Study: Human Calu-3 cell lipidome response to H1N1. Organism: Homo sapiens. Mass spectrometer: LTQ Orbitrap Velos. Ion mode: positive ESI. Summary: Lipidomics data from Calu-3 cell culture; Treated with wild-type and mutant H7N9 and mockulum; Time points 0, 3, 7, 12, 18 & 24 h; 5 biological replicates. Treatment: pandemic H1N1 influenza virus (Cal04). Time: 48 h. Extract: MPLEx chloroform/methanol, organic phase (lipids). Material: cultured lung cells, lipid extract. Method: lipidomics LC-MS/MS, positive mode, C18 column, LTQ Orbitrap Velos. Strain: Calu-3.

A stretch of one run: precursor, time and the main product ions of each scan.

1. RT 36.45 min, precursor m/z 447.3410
117.0090[0.154]
138.9907[0.118]
149.0213[0.441]
179.0330[0.115]
318.8519[0.209]
356.8977[0.136]
358.8930[0.356]
391.1037[0.157]
407.7833[1.000]
417.7763[0.168]

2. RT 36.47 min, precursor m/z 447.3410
141.1321[0.641]
289.2245[1.000]
307.1554[0.332]
389.2423[0.229]
403.1292[0.175]
404.6743[0.185]
429.2595[0.919]
430.2177[0.239]
431.1591[0.681]
438.8707[0.365]

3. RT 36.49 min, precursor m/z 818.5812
184.1127[0.174]
482.3799[0.110]
632.4468[0.109]
633.5807[1.000]
677.6532[0.177]
731.5829[0.188]
732.7593[0.117]
759.8682[0.118]
800.7054[0.535]
801.5513[0.276]

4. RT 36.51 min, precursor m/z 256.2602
138.8625[0.068]
156.1631[0.052]
185.2072[0.050]
196.1526[0.116]
212.0239[0.121]
214.0251[0.111]
215.0709[0.056]
220.2056[0.201]
238.2123[1.000]
239.1630[0.401]

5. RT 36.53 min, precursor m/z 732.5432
183.9665[1.000]
547.5201[0.111]
587.5693[0.038]
591.5348[0.049]
647.2266[0.047]
672.3035[0.054]
689.3984[0.038]
700.8499[0.052]
714.6357[0.165]
715.5604[0.196]

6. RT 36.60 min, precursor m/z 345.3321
93.0037[0.799]
99.0959[0.032]
183.1286[0.046]
203.0328[0.030]
253.1586[0.068]
285.2555[0.074]
287.0872[0.031]
317.2553[0.037]
327.2708[1.000]
328.2614[0.078]

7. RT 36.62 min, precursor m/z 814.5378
184.0957[0.665]
208.0252[0.520]
607.7876[0.463]
629.6415[0.867]
727.6852[0.660]
755.6313[0.732]
758.6467[0.381]
784.4358[0.576]
796.6268[1.000]
797.5709[0.518]

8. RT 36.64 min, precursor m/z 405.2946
95.0843[0.065]
109.0636[0.047]
109.0997[0.082]
121.0210[0.048]
121.1003[0.057]
141.0887[0.075]
149.0211[1.000]
187.0399[0.078]
229.9215[0.074]
365.8950[0.102]

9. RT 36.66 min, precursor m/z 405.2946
113.1084[0.173]
127.1484[0.258]
148.9295[0.315]
247.0511[0.432]
261.1045[0.823]
275.0061[0.654]
289.0580[0.431]
345.3004[0.300]
387.2974[1.000]
388.2482[0.161]

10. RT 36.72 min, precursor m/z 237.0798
116.9665[0.805]
134.9768[0.106]
152.9871[0.026]
195.0333[1.000]
237.0800[0.074]

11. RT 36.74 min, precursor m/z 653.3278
117.0085[0.505]
189.0281[0.171]
245.0903[0.418]
323.1724[0.211]
353.1828[0.687]
383.1934[0.357]
391.1019[0.515]
417.1531[0.223]
447.1630[1.000]
653.3273[0.583]

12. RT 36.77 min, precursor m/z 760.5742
184.0040[1.000]
281.0601[0.050]
431.2024[0.031]
504.1872[0.026]
505.1277[0.034]
575.5956[0.111]
675.2325[0.026]
725.3350[0.096]
742.6461[0.144]
743.5509[0.050]

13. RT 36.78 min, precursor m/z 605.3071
161.0939[0.036]
225.0642[0.210]
269.1263[0.213]
279.1105[0.110]
281.1261[0.040]
315.0865[0.027]
335.1726[0.078]
337.1879[0.103]
399.1427[0.375]
605.3062[1.000]

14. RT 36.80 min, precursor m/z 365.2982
93.9041[0.008]
109.0999[0.019]
121.0993[0.008]
185.0390[0.014]
203.0490[0.019]
226.8413[0.008]
227.9219[0.008]
347.1846[0.009]
347.3174[0.013]
365.2979[1.000]

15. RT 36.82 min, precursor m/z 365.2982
151.1062[0.064]
185.0266[0.069]
195.0276[0.068]
249.2113[0.065]
305.1045[0.211]
306.1057[0.081]
319.1723[0.150]
329.1770[0.161]
347.2764[1.000]
348.3161[0.089]

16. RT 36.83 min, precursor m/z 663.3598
95.0840[0.037]
184.0707[0.300]
185.0737[0.069]
225.0640[0.037]
399.1436[0.046]
495.2580[0.252]
527.2916[0.119]
551.3190[0.195]
605.3060[1.000]
607.3865[0.037]

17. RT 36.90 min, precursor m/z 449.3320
371.2007[0.403]
389.2292[0.417]
391.3467[0.112]
393.2656[0.112]
405.3619[0.142]
407.4804[0.100]
413.2819[0.136]
431.3511[1.000]
432.2704[0.342]
441.0714[0.111]

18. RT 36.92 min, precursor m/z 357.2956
115.0374[0.329]
227.9219[0.596]
237.9173[0.167]
267.9635[0.284]
276.8121[0.118]
287.0032[0.062]
298.8404[0.052]
316.8535[1.000]
317.8540[0.052]
326.8491[0.210]

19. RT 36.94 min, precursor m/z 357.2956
114.9511[0.401]
133.0631[0.133]
227.1751[0.202]
245.1435[1.000]
267.0290[0.041]
283.2137[0.063]
297.0480[0.046]
300.0385[0.036]
311.1580[0.063]
339.2574[0.316]

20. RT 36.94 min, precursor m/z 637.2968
184.0710[0.029]
337.0186[0.075]
393.0810[0.145]
469.1117[0.037]
525.1723[0.370]
581.2346[1.000]
637.2950[0.153]

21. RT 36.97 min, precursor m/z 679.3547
128.9525[0.115]
133.0841[0.229]
166.0326[0.077]
184.0703[1.000]
185.0784[0.078]
529.4927[0.070]
550.0154[0.072]
565.8889[0.068]
621.3066[0.119]
642.3328[0.073]

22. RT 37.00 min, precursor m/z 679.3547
184.0487[0.116]
335.0759[0.118]
606.3783[0.123]
620.5872[0.124]
621.4230[1.000]
635.2551[0.097]
643.7709[0.130]
660.9255[0.387]
661.5930[0.476]
662.4985[0.667]

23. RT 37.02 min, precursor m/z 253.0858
108.9250[0.501]
116.9664[0.317]
126.9352[0.182]
132.9611[0.168]
168.9815[1.000]
193.0002[0.173]
195.0330[0.323]
211.0279[0.135]
229.9202[0.547]
239.9159[0.135]

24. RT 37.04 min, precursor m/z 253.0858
165.2086[0.046]
169.0129[0.066]
193.0323[0.469]
194.9574[1.000]
197.0531[0.056]
207.1540[0.067]
211.0045[0.710]
217.1936[0.165]
235.1913[0.910]
236.1899[0.064]

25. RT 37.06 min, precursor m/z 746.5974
183.9710[1.000]
508.3928[0.026]
547.3142[0.045]
605.5938[0.228]
648.7648[0.036]
690.1339[0.025]
703.4600[0.025]
728.3889[0.070]
729.4257[0.065]
746.5896[0.089]

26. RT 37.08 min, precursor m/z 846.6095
524.3456[0.063]
564.2936[0.060]
661.6273[1.000]
662.4964[0.100]
726.5708[0.088]
759.6543[0.159]
787.5437[0.203]
788.6024[0.137]
828.5421[0.283]
829.5082[0.191]

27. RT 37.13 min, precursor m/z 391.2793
71.0691[0.056]
113.0505[0.269]
148.8976[0.820]
166.9342[0.173]
260.9582[0.239]
279.0570[1.000]
373.1656[0.029]

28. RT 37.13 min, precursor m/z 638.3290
117.0675[0.090]
193.0997[0.077]
283.2590[0.109]
311.2885[0.079]
395.0876[0.093]
526.1752[0.135]
527.1774[0.250]
582.2365[0.142]
583.2390[1.000]
622.3036[0.310]

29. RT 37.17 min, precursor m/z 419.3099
99.9639[0.046]
117.0685[0.132]
143.8653[0.044]
149.0211[1.000]
164.9200[0.043]
175.1815[0.040]
175.1873[0.040]
315.0871[0.051]
401.3572[0.055]

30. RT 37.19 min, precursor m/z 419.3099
85.1089[0.074]
127.0557[0.558]
149.0979[0.120]
167.1068[0.086]
275.0880[1.000]
293.0960[0.608]
297.2147[0.048]
383.4394[0.049]
401.2874[0.160]
402.2314[0.125]

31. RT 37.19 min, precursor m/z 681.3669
184.0712[0.093]
223.0459[0.023]
239.2972[0.024]
262.2494[0.100]
321.0251[0.090]
377.0849[0.205]
441.2957[0.023]
559.9452[0.026]
621.3002[1.000]
657.5925[0.022]

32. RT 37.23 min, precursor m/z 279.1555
125.0529[0.035]
149.0359[0.203]
166.9930[0.188]
191.1672[0.042]
205.0072[1.000]
219.0831[0.049]
233.2584[0.035]
243.2727[0.050]
261.2509[0.326]
262.2008[0.079]

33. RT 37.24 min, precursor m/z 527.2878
123.0455[0.444]
143.0501[0.240]
161.0604[0.751]
175.0759[0.235]
175.1122[0.309]
259.0875[0.392]
289.0975[1.000]
321.1237[0.341]
395.2108[0.637]
527.2868[0.203]

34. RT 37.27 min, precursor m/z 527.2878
258.9990[0.081]
289.0823[0.927]
321.0738[1.000]
357.1636[0.085]
395.2089[0.363]
413.2305[0.123]
439.1902[0.115]
495.3469[0.221]
509.2918[0.082]
518.5848[0.071]

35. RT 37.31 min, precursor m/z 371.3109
128.9674[0.182]
147.0467[0.180]
194.9893[0.049]
241.0630[0.292]
259.1409[1.000]
311.1165[0.044]
328.9497[0.283]
329.9916[0.045]
353.2060[0.131]
355.0378[0.240]

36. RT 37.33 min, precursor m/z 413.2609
129.0616[0.174]
255.1724[0.787]
269.2344[0.463]
273.1212[0.192]
287.2923[0.172]
301.1697[0.807]
357.3158[0.174]
381.3208[0.128]
395.2682[1.000]
396.2561[0.315]

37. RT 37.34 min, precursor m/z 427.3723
97.1003[0.035]
101.0585[0.548]
111.0426[1.000]
115.0391[0.023]
129.0528[0.548]
137.1310[0.028]
147.0630[0.060]
282.8363[0.026]
295.1462[0.026]
318.8523[0.023]

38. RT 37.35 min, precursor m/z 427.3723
111.0234[0.036]
129.0031[0.116]
141.1415[0.023]
269.1169[1.000]
287.1704[0.211]
367.1613[0.031]
409.3306[0.077]
410.2823[0.047]
427.3759[0.065]

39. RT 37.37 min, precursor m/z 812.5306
207.9386[0.861]
605.5156[1.000]
627.5963[0.624]
645.5226[0.116]
714.6569[0.573]
725.5775[0.785]
727.6342[0.105]
753.5674[0.213]
794.5958[0.174]
795.7845[0.207]

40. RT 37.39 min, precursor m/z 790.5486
133.0845[0.040]
184.0705[1.000]
185.0743[0.103]
192.8999[0.029]
227.2163[0.030]
449.3768[0.034]
537.9521[0.032]
605.5513[0.048]
644.8790[0.029]
776.9334[0.031]

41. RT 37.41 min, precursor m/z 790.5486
183.9774[0.100]
314.2726[0.045]
591.4532[0.121]
605.5465[1.000]
681.2754[0.033]
692.6749[0.034]
731.5334[0.156]
747.6119[0.052]
772.5726[0.117]
773.5459[0.170]

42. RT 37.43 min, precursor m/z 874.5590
564.2391[0.037]
592.2275[0.043]
688.7438[0.053]
689.6422[1.000]
787.4871[0.280]
789.6018[0.094]
814.5586[0.102]
815.5428[0.076]
856.3036[0.068]
857.2101[0.066]

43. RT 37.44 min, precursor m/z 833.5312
97.0426[0.037]
168.2115[0.046]
174.0258[0.045]
184.0704[1.000]
185.0742[0.136]
219.1707[0.191]
364.3703[0.047]
440.5392[0.039]
746.4669[0.505]

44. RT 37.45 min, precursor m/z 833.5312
219.1795[0.141]
380.1690[0.123]
430.2230[0.115]
552.7490[0.143]
648.3165[0.172]
704.5262[0.115]
746.5504[1.000]
773.6202[0.124]
815.6483[0.113]
816.6249[0.132]

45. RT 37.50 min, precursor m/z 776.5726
184.0136[1.000]
591.5037[0.604]
607.4619[0.088]
635.5979[0.065]
701.5377[0.083]
717.6388[0.138]
733.2552[0.150]
758.5458[0.770]
759.5521[0.504]
776.5819[0.662]

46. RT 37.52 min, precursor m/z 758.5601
184.0354[1.000]
281.0601[0.356]
340.9540[0.118]
395.3617[0.088]
429.1473[0.132]
503.2366[0.367]
617.5614[0.154]
699.5594[0.080]
740.4803[0.198]
741.4281[0.088]

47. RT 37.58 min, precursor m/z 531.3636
147.0023[0.174]
367.2608[0.279]
385.2459[0.315]
446.8653[0.235]
468.5022[0.151]
471.1176[0.491]
473.4194[0.318]
496.4564[0.346]
513.2287[1.000]
514.3310[0.431]

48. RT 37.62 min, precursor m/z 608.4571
171.0956[0.062]
183.9464[1.000]
184.8205[0.032]
217.0819[0.030]
436.2449[0.035]
548.2538[0.044]
564.6053[0.037]
576.8636[0.043]
590.5891[0.248]
591.4354[0.446]

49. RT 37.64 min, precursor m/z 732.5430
183.9587[1.000]
547.4230[0.127]
573.6406[0.068]
591.5525[0.087]
644.4847[0.061]
647.8365[0.052]
658.5640[0.040]
671.5957[0.050]
714.5173[0.260]
715.4991[0.129]

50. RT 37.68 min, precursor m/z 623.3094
147.1147[0.018]
148.1179[0.009]
244.9937[0.012]
377.0851[0.008]
378.0891[0.014]
379.0925[0.009]
433.1480[0.038]
434.1510[0.117]
435.1536[0.121]
623.3085[1.000]

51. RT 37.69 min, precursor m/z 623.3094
272.1464[0.078]
273.1999[0.059]
336.1439[0.074]
337.1312[0.078]
434.1456[0.165]
435.1440[0.191]
510.2242[0.170]
511.1801[0.318]
566.2462[0.243]
567.2444[1.000]

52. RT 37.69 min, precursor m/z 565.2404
215.1397[0.355]
223.0484[0.768]
271.2015[0.444]
279.1104[0.703]
335.1724[0.209]
377.0862[0.123]
397.0540[0.139]
453.1162[0.615]
509.1774[1.000]
565.2390[0.361]

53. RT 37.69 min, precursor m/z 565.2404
215.0864[0.038]
241.2111[0.021]
271.1754[0.100]
279.1364[0.054]
335.1319[0.146]
453.2135[0.054]
509.1928[1.000]

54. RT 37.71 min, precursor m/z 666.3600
215.1397[0.041]
223.0484[0.060]
271.2016[0.082]
279.1105[0.120]
335.1725[0.106]
433.1479[0.101]
453.1159[0.125]
509.1775[0.459]
565.2391[0.112]
621.3010[1.000]

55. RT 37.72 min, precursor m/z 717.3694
97.0750[0.056]
115.0737[0.127]
163.1092[0.125]
177.0872[0.054]
179.1039[0.051]
184.0706[0.665]
185.0746[0.057]
217.1553[0.180]
219.1709[1.000]
621.2919[0.039]

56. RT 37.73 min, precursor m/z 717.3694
217.1866[0.321]
404.4625[0.261]
482.3290[0.383]
492.9159[0.270]
511.4438[0.512]
617.3802[0.310]
644.2839[0.244]
685.2750[0.290]
699.5853[1.000]
700.2661[0.266]

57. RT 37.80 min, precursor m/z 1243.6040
565.2578[0.061]
597.3663[0.067]
621.5652[0.689]
622.5126[1.000]
623.3918[0.895]
838.9403[0.057]
1211.1451[0.063]
1225.6122[0.086]
1226.2648[0.063]
1227.0880[0.095]

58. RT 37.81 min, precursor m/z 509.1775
175.0130[0.035]
223.0488[1.000]
241.0592[0.145]
279.1108[0.310]
297.1212[0.128]
397.0548[0.181]
453.1168[0.682]
509.1780[0.717]

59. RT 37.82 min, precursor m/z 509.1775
222.9872[0.113]
279.0744[0.083]
397.0836[0.043]
453.0971[1.000]
509.1710[0.114]

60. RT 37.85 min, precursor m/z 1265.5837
643.3199[0.618]
644.2965[1.000]
645.2844[0.675]
